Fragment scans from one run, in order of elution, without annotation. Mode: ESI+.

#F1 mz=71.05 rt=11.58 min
[55.0296, 100%]|[56.0371, 90%]|[58.8780, 13%]|[62.0885, 11%]

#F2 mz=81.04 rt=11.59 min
[54.0343, 100%]|[53.9977, 17%]

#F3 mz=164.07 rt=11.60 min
[100.0243, 100%]|[118.0348, 70%]|[123.0406, 15%]|[141.0513, 9%]|[82.0139, 5%]

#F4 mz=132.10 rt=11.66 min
[72.0636, 100%]|[60.0558, 75%]|[61.0529, 51%]|[61.0592, 47%]|[73.0673, 41%]
[73.0609, 34%]|[72.0575, 25%]|[86.0544, 23%]|[71.0605, 21%]|[89.0899, 18%]
[86.0483, 15%]|[62.0560, 13%]|[87.0511, 11%]|[90.0872, 10%]|[90.0937, 10%]
[115.0817, 9%]|[115.0896, 9%]|[69.0278, 7%]|[85.0512, 6%]|[89.0843, 5%]
[62.0499, 5%]

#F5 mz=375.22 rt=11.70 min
[130.1092, 100%]|[60.0560, 31%]|[128.9526, 24%]|[71.0606, 21%]|[85.0509, 6%]
[113.0818, 4%]|[268.8943, 4%]

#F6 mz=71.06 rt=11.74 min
[71.0605, 100%]|[56.0370, 16%]|[55.0295, 13%]|[65.8714, 3%]|[58.6141, 3%]
[53.5351, 2%]|[50.5031, 2%]|[51.7866, 2%]

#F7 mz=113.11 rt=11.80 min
[68.0242, 100%]|[71.0607, 47%]|[96.0560, 18%]|[70.0399, 5%]

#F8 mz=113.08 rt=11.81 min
[68.0242, 100%]|[113.0818, 86%]|[71.0605, 51%]|[96.0560, 15%]

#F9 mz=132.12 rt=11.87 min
[72.0638, 100%]|[60.0559, 63%]|[61.0594, 45%]|[61.0531, 45%]|[73.0669, 44%]
[73.0610, 30%]|[71.0607, 20%]|[89.0899, 19%]|[86.0544, 19%]|[72.0573, 15%]
[62.0560, 15%]|[115.0824, 11%]|[89.0835, 11%]|[87.0511, 11%]|[86.0476, 10%]
[115.0894, 8%]|[69.0275, 6%]|[90.0937, 5%]|[85.0509, 4%]|[90.0872, 4%]

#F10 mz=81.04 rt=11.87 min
[54.0343, 100%]|[53.9977, 31%]

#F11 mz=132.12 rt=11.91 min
[72.0637, 100%]|[60.0559, 60%]|[61.0593, 52%]|[73.0667, 42%]|[61.0530, 41%]
[73.0609, 33%]|[71.0606, 23%]|[72.0576, 22%]|[86.0544, 22%]|[89.0899, 16%]
[86.0483, 14%]|[62.0560, 10%]|[87.0511, 10%]|[115.0824, 9%]|[85.0509, 9%]
[90.0937, 9%]|[90.0872, 8%]|[69.0275, 6%]|[115.0894, 6%]

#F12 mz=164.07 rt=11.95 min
[100.0243, 100%]|[118.0349, 68%]|[123.0406, 15%]|[141.0513, 11%]|[82.0138, 4%]

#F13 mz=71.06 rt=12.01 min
[71.0607, 100%]|[56.0371, 16%]|[55.0291, 11%]|[55.6898, 2%]|[60.1216, 2%]
[68.5890, 2%]

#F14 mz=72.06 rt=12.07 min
[72.0639, 100%]|[55.0548, 93%]|[57.0574, 29%]|[67.1305, 12%]

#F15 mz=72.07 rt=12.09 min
[55.0544, 100%]|[57.0574, 26%]|[60.7068, 9%]|[62.0309, 9%]

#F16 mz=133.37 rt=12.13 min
[91.0585, 100%]|[90.0548, 65%]|[109.9492, 16%]|[64.9274, 14%]|[118.9808, 7%]
[116.1447, 7%]|[63.9564, 6%]

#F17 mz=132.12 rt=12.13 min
[90.0549, 100%]|[72.0637, 19%]|[60.0560, 17%]|[61.0594, 11%]|[61.0530, 10%]
[73.0668, 9%]|[73.0608, 6%]|[86.0544, 5%]|[87.0549, 5%]|[71.0606, 4%]

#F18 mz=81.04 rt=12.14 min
[54.0343, 100%]|[53.9977, 25%]

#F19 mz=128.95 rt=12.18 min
[83.0607, 100%]|[56.0498, 12%]

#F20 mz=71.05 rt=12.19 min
[55.0295, 100%]|[56.0374, 91%]

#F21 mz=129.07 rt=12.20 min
[83.0607, 100%]|[56.0499, 13%]

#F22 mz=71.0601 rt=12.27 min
[71.0606, 100%]|[56.0370, 18%]|[55.0295, 16%]|[66.1201, 2%]|[52.3464, 2%]
[58.7817, 2%]

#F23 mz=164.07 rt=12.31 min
[100.0242, 100%]|[118.0348, 63%]|[123.0406, 13%]|[141.0513, 6%]

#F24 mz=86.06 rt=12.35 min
[69.0277, 100%]|[69.0215, 47%]|[86.0597, 17%]|[69.0700, 10%]|[59.0227, 9%]
[56.0522, 8%]

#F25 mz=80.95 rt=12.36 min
[54.0343, 100%]|[53.9978, 32%]|[80.9479, 8%]

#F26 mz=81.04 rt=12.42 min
[54.0343, 100%]|[53.9977, 20%]

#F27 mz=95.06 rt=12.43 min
[53.9978, 100%]|[54.0344, 45%]|[95.0600, 41%]|[68.0491, 6%]

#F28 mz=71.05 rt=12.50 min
[55.0296, 100%]|[56.0372, 82%]|[56.5946, 9%]|[60.2900, 9%]|[50.1156, 8%]
[55.8505, 7%]

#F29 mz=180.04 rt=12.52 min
[56.9652, 100%]|[105.0335, 17%]|[116.0022, 16%]|[80.9479, 10%]|[97.9911, 7%]

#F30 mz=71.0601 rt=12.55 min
[71.0606, 100%]|[56.0371, 15%]|[55.0291, 14%]

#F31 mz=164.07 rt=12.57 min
[100.0243, 100%]|[118.0348, 75%]|[123.0406, 13%]|[141.0513, 7%]|[82.0138, 5%]

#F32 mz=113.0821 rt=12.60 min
[68.0242, 100%]|[113.0818, 95%]|[71.0606, 63%]|[96.0559, 18%]

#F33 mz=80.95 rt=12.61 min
[54.0344, 100%]|[53.9977, 24%]|[80.9479, 21%]

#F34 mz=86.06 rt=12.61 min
[69.0275, 100%]|[86.0597, 69%]|[69.0215, 38%]|[69.0444, 19%]|[66.9696, 18%]
[52.0310, 14%]

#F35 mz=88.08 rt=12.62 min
[71.0605, 100%]|[70.0654, 5%]

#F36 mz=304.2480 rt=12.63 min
[111.1165, 100%]|[69.0700, 78%]|[199.1686, 13%]|[55.0544, 12%]|[53.0024, 6%]

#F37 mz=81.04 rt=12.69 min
[54.0343, 100%]|[53.9977, 22%]

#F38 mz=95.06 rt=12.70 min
[95.0600, 100%]|[53.9978, 100%]|[54.0342, 54%]|[68.0497, 16%]|[62.0064, 5%]

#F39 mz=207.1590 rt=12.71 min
[89.0596, 100%]|[57.0701, 33%]|[55.0547, 19%]|[101.0964, 11%]|[151.0959, 11%]
[133.0859, 8%]|[53.0023, 8%]|[165.1131, 6%]|[124.0867, 5%]|[107.0709, 5%]

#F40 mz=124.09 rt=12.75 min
[124.0867, 100%]|[83.0600, 10%]|[96.0452, 7%]|[79.0658, 6%]

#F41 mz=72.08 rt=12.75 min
[72.0810, 100%]|[55.0547, 23%]|[57.0576, 14%]|[61.1049, 1%]|[51.3800, 1%]
[68.3494, 1%]|[54.2758, 1%]|[67.9380, 1%]|[50.8625, 1%]

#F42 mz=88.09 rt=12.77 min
[71.0606, 100%]|[88.0871, 70%]|[70.0650, 8%]

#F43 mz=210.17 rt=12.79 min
[59.0495, 100%]|[128.9531, 50%]|[117.0907, 25%]|[62.9820, 8%]

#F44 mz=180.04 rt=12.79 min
[56.9652, 100%]|[116.0024, 17%]|[97.9912, 11%]|[105.0335, 11%]

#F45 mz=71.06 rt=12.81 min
[71.0606, 100%]|[55.0296, 15%]|[56.0371, 11%]|[54.1040, 1%]

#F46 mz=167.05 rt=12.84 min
[126.0218, 100%]|[108.0113, 17%]

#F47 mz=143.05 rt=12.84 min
[126.0217, 100%]|[100.1115, 46%]|[72.0805, 30%]|[108.0113, 13%]|[124.9381, 12%]
[138.9477, 8%]|[59.8863, 6%]|[91.9886, 6%]

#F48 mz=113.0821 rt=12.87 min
[68.0243, 100%]|[113.0819, 90%]|[71.0607, 49%]|[96.0560, 16%]|[70.0651, 13%]
[95.0601, 9%]|[96.0810, 6%]

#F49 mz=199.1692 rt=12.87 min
[69.0701, 100%]|[111.1165, 62%]|[55.0544, 14%]|[53.0024, 10%]

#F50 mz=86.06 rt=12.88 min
[86.0597, 100%]|[69.0275, 91%]|[68.0242, 44%]|[82.9224, 38%]|[69.0444, 37%]

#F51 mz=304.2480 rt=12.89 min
[111.1164, 100%]|[69.0700, 79%]|[199.1683, 13%]|[55.0544, 12%]|[53.0024, 5%]

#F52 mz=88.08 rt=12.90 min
[71.0606, 100%]|[70.0650, 13%]

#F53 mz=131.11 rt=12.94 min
[60.0559, 100%]|[72.0636, 88%]|[131.1126, 54%]|[71.0606, 54%]|[61.0593, 29%]
[61.0530, 25%]|[72.0576, 21%]|[89.0897, 18%]|[86.0544, 17%]|[85.0509, 16%]
[114.0854, 13%]|[86.0483, 8%]

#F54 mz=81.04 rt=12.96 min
[54.0343, 100%]|[53.9977, 23%]

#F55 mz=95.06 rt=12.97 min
[53.9978, 100%]|[95.0602, 89%]|[54.0343, 55%]|[68.0497, 19%]

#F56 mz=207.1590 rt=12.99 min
[89.0597, 100%]|[57.0701, 39%]|[133.0860, 17%]|[55.0543, 9%]|[151.0960, 9%]
[165.1131, 8%]|[124.0868, 7%]|[101.0965, 6%]|[83.0852, 6%]|[83.0600, 5%]
[148.0853, 5%]

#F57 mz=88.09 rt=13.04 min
[71.0606, 100%]|[88.0871, 66%]|[70.0650, 20%]

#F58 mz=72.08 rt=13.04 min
[72.0810, 100%]|[55.0543, 24%]|[57.0574, 15%]|[62.7536, 1%]|[56.0498, 1%]
[66.9587, 1%]

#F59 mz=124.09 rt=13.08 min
[124.0867, 100%]|[83.0600, 12%]|[82.3757, 6%]|[53.8006, 5%]|[59.3492, 5%]

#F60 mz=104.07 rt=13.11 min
[62.9820, 100%]|[58.0655, 38%]|[104.0702, 12%]|[57.0341, 4%]

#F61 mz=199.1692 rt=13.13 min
[69.0700, 100%]|[111.1164, 68%]|[55.0544, 14%]|[53.0024, 8%]|[71.0492, 5%]

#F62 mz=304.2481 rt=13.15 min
[111.1165, 100%]|[69.0701, 81%]|[199.1685, 13%]|[55.0544, 13%]|[53.0024, 6%]

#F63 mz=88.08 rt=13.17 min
[71.0606, 100%]|[70.0650, 35%]

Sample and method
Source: Homo sapiens
Acquired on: Q Exactive
Smoking: NonSmoker
Material: urine
Clinical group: resistant hypertension patients
Method: pHILIC, Q Exactive, positive mode MS/MS
Extract: chloroform/methanol/water (1:3:1)
Dataset: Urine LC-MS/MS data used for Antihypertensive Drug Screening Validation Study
